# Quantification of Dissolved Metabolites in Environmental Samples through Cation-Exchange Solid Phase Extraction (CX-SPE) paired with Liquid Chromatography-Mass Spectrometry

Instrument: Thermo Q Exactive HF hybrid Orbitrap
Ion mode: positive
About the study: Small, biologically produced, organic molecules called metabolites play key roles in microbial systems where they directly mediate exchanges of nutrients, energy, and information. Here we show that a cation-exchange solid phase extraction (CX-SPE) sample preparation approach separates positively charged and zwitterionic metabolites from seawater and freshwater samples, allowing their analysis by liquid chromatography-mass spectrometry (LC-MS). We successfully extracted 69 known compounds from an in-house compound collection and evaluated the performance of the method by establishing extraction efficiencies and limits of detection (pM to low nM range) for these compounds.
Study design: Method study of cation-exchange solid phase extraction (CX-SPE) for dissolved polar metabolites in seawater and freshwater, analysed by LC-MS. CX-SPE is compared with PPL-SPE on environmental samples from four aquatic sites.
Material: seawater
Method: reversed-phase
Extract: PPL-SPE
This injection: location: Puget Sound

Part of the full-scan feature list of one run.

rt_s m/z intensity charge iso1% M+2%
96 138.091 6.7e4 - - -
96 173.071 1.0e5 - - -
96 299.113 8.3e4 - - -
96 353.135 2.9e5 - - -
96 123.056 1.2e5 - - -
97 168.066 9.4e4 - - -
97 195.113 9.1e4 - - -
97 128.071 8.9e4 - - -
97 215.055 7.2e4 - - -
97 156.066 7.5e4 - - -
97 278.124 1.2e5 - - -
97 326.124 8.2e4 - - -
97 115.089 7.7e4 - - -
97 365.135 6.9e4 - - -
97 376.161 6.9e4 - - -
97 126.972 6.8e4 - - -
98 276.144 2.0e5 - - -
98 344.134 1.3e5 - - -
98 248.113 1.3e5 - - -
98 292.139 1.0e5 - - -
98 386.145 1.0e5 - - -
98 159.149 1.0e5 - - -
98 96.081 9.7e4 - - -
98 253.068 8.2e4 - - -
98 243.087 8.0e4 - - -
98 315.108 7.3e4 - - -
98 272.149 6.8e4 - - -
98 227.175 6.7e4 - - -
98 136.073 2.3e5 - - -
98 197.081 1.5e5 - - -
98 196.170 1.4e5 - - -
98 213.076 9.5e4 - - -
98 244.118 8.3e4 - - -
98 335.124 8.0e4 - - -
98 323.113 7.3e4 - - -
98 310.129 7.2e4 - - -
98 164.071 7.0e4 - - -
98 189.060 6.8e4 - - -
98 290.196 2.8e5 - - -
98 262.165 2.5e5 - - -
98 385.113 9.7e4 - - -
98 388.161 8.8e4 - - -
98 371.097 7.5e4 - - -
98 430.171 7.3e4 - - -
99 321.131 1.1e5 - - -
99 418.171 6.6e4 - - -
99 181.086 1.5e5 - - -
99 161.065 1.5e5 - - -
99 414.140 9.9e4 - - -
99 149.035 9.1e4 - - -
99 141.066 7.1e4 - - -
99 237.124 2.8e5 - - -
99 367.150 8.7e4 - - -
99 268.118 7.7e4 - - -
99 381.118 7.4e4 - - -
100 267.134 1.9e5 - - -
100 416.156 1.1e5 - - -
100 253.165 9.4e4 - - -
100 250.144 8.0e4 - - -
100 249.124 7.8e4 - - -
100 383.098 7.6e4 - - -
100 144.138 7.1e4 - - -
100 206.102 6.9e4 - - -
100 216.095 2.7e5 - - -
100 290.160 1.8e5 - - -
100 223.097 1.3e5 - - -
100 360.223 1.0e5 - - -
100 358.150 9.6e4 - - -
100 343.103 8.7e4 - - -
100 159.065 7.7e4 - - -
100 144.982 7.0e4 - - -
100 193.086 6.5e4 - - -
100 204.123 4.6e5 - - -
100 232.154 4.0e5 - - -
100 127.039 2.1e5 - - -
100 187.097 2.0e5 - - -
100 110.522 1.3e5 - - -
100 199.181 1.1e5 - - -
100 222.548 8.0e4 - - -
101 115.076 3.2e5 - - -
101 209.079 1.3e5 - - -
101 184.986 7.0e4 - - -
101 322.223 7.6e4 - - -
102 153.066 1.0e5 - - -
102 98.097 8.1e4 - - -
102 190.123 4.0e5 - - -
102 126.092 8.8e4 - - -
103 192.138 3.6e5 - - -
103 360.166 7.7e4 - - -
103 334.150 7.4e4 - - -
103 245.136 6.6e4 - - -
103 308.171 1.9e5 - - -
103 311.113 7.8e4 - - -
103 263.113 7.1e4 - - -
103 292.176 3.7e5 - - -
103 203.092 1.3e5 - - -
103 280.139 9.1e4 - - -
103 211.097 9.0e4 - - -
103 371.134 6.7e4 - - -
103 263.103 6.4e4 - - -
103 220.118 5.0e5 - - -
103 185.081 2.3e5 - - -
103 248.149 2.1e5 - - -
104 225.073 1.2e5 - - -
104 311.160 6.6e4 - - -
104 281.150 1.9e5 - - -
104 328.160 3.8e5 - - -
104 356.192 1.3e5 - - -
104 333.116 1.1e5 - - -
105 167.070 2.2e5 - - -
105 204.159 1.2e5 - - -
105 223.133 1.6e5 - - -
105 114.074 9.8e4 - - -
106 312.131 6.5e4 - - -
106 238.201 4.0e5 - - -
106 193.144 3.5e5 - - -
106 147.044 1.5e5 - - -
106 252.054 1.1e5 - - -
106 210.170 1.0e5 - - -
106 171.102 9.4e4 - - -
106 302.124 9.2e4 - - -
106 399.129 7.5e4 - - -
106 177.091 6.8e4 - - -
106 427.124 6.7e4 - - -
106 137.060 3.8e5 - - -
106 188.092 1.3e5 - - -
106 135.536 9.2e4 - - -
107 264.144 3.6e5 - - -
107 232.118 1.6e5 - - -
107 142.086 6.7e4 - - -
107 165.091 1.6e5 - - -
107 309.145 1.2e5 - - -
107 158.118 9.4e4 - - -
107 262.201 8.2e4 - - -
108 223.096 9.0e4 - - -
108 228.087 6.5e4 - - -
108 123.081 4.9e5 - - -
108 159.102 1.5e5 - - -
108 306.191 1.1e5 - - -
108 209.079 2.3e5 - - -
108 187.097 1.7e5 - - -
108 222.149 1.4e5 - - -
108 279.087 1.3e5 - - -
109 176.128 8.7e4 - - -
109 213.925 8.3e4 - - -
109 154.050 2.4e5 - - -
109 257.099 1.2e5 - - -
109 253.107 6.4e4 - - -
110 223.097 1.0e5 - - -
110 339.108 8.8e4 - - -
110 460.145 6.6e4 - - -
110 144.081 1.4e5 - - -
110 170.118 1.3e5 - - -
110 252.144 1.2e5 - - -
110 428.156 7.7e4 - - -
110 280.176 7.5e4 - - -
110 300.046 7.2e4 - - -
110 211.096 7.0e4 - - -
111 322.223 1.4e5 - - -
111 260.113 6.5e4 - - -
111 202.065 8.4e4 - - -
112 213.076 6.9e4 - - -
112 371.134 6.6e4 - - -
112 171.065 3.4e5 - - -
112 369.119 9.8e4 - - -
112 216.123 7.3e4 - - -
112 137.071 7.0e4 - - -
113 288.181 8.3e4 - - -
113 211.096 8.3e4 - - -
113 231.086 6.5e4 - - -
113 199.097 2.3e5 - - -
113 126.055 1.7e5 - - -
113 140.071 6.9e4 - - -
113 249.124 6.9e4 - - -
113 248.149 2.9e5 - - -
113 203.092 1.7e5 - - -
113 181.097 9.7e4 - - -
114 220.118 1.6e5 - - -
114 190.144 1.0e5 - - -
114 224.060 1.8e5 - - -
114 143.070 1.7e5 - - -
114 225.073 1.0e5 - - -
114 284.113 9.8e4 - - -
114 145.086 2.8e5 - - -
114 223.097 9.7e4 - - -
114 240.032 6.7e4 - - -
114 201.043 6.5e4 - - -
115 116.107 4.0e5 - - -
115 133.047 1.9e5 - - -
115 121.539 1.2e5 - - -
115 113.096 1.6e5 - - -
115 211.108 7.3e4 - - -
115 93.070 3.8e5 - - -
115 91.055 3.1e5 - - -
115 121.065 2.7e5 - - -
115 148.523 9.6e4 - - -
116 254.160 4.5e5 - - -
116 237.133 4.1e5 - - -
116 223.097 1.0e5 - - -
116 357.118 8.7e4 - - -
